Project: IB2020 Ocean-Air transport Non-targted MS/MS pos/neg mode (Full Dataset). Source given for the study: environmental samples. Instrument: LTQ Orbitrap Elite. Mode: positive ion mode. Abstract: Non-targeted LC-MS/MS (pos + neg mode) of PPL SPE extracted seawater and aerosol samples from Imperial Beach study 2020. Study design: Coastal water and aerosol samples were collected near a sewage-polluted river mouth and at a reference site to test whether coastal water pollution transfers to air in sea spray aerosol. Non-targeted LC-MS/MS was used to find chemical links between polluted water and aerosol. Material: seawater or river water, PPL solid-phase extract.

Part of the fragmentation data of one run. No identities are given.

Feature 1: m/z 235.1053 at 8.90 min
# mass/charge | int
111.053 | 17
151.038 | 45
152.042 | 1
235.105 | 100

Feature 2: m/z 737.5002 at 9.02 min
# mass/charge | int
737.499 | 100
737.615 | 3
737.661 | 3

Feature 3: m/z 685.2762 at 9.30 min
# mass/charge | int
261.128 | 7
367.111 | 3
371.031 | 14
473.339 | 3
499.184 | 4
517.368 | 3
543.383 | 3
557.362 | 100
605.418 | 12
649.413 | 4

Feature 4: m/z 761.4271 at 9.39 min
# mass/charge | int
89.059 | 4
133.086 | 5
184.072 | 8
185.813 | 3
227.200 | 5
228.204 | 4
349.182 | 3
451.212 | 100
761.420 | 99

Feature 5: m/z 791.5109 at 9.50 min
# mass/charge | int
479.244 | 11
480.245 | 6
481.253 | 2
791.508 | 100

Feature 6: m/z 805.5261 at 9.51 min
# mass/charge | int
184.073 | 1
805.523 | 100

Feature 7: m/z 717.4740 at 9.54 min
# mass/charge | int
184.072 | 1
407.187 | 1
717.472 | 100

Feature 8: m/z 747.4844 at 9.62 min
# mass/charge | int
184.073 | 1
222.124 | 1
435.217 | 5
436.220 | 2
437.228 | 2
438.230 | 1
541.877 | 1
747.482 | 100

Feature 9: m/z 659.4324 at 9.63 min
# mass/charge | int
347.165 | 13
348.169 | 2
349.181 | 3
350.186 | 1
659.430 | 100

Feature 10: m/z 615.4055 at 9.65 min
# mass/charge | int
303.140 | 10
304.143 | 2
305.155 | 2
615.404 | 100

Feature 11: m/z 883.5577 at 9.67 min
# mass/charge | int
883.554 | 100
883.704 | 4
883.768 | 3

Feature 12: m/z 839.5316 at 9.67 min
# mass/charge | int
839.529 | 100
839.666 | 4
839.728 | 4

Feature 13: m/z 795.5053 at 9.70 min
# mass/charge | int
795.502 | 100
795.685 | 3

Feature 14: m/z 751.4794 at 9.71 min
# mass/charge | int
751.477 | 100

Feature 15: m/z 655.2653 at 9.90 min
# mass/charge | int
279.861 | 3
313.196 | 3
367.110 | 4
455.165 | 11
513.368 | 4
527.352 | 100
575.412 | 16
637.354 | 3

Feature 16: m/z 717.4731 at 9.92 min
# mass/charge | int
391.191 | 18
392.195 | 4
393.204 | 1
717.471 | 100

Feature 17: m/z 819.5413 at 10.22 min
# mass/charge | int
819.538 | 100

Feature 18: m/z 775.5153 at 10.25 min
# mass/charge | int
775.512 | 100
775.633 | 4

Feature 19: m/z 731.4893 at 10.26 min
# mass/charge | int
731.487 | 100

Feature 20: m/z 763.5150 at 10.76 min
# mass/charge | int
763.513 | 100

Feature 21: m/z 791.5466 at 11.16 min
# mass/charge | int
519.287 | 1
791.543 | 100

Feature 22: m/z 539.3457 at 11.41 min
# mass/charge | int
249.145 | 2
503.368 | 17
504.371 | 7
539.344 | 100

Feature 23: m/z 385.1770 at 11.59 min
# mass/charge | int
385.176 | 100
385.290 | 11

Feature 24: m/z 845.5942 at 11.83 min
# mass/charge | int
645.409 | 1
845.591 | 100

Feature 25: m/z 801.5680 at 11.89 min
# mass/charge | int
601.384 | 1
801.564 | 100

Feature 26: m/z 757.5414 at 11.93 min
# mass/charge | int
757.539 | 100
757.658 | 3
757.709 | 3

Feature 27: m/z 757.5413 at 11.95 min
# mass/charge | int
756.565 | 4
757.539 | 100

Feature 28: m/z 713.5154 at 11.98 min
# mass/charge | int
513.338 | 1
713.513 | 100

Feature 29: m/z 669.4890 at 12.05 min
# mass/charge | int
669.486 | 100
669.628 | 3

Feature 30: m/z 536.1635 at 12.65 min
# mass/charge | int
91.057 | 6
149.044 | 12
167.054 | 31
223.062 | 6
239.093 | 9
281.049 | 10
299.060 | 100
344.974 | 17
359.026 | 13
415.033 | 16

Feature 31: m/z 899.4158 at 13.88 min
# mass/charge | int
148.925 | 5
270.983 | 9
273.180 | 6
321.179 | 6
345.021 | 7
555.217 | 60
603.217 | 45
831.425 | 100
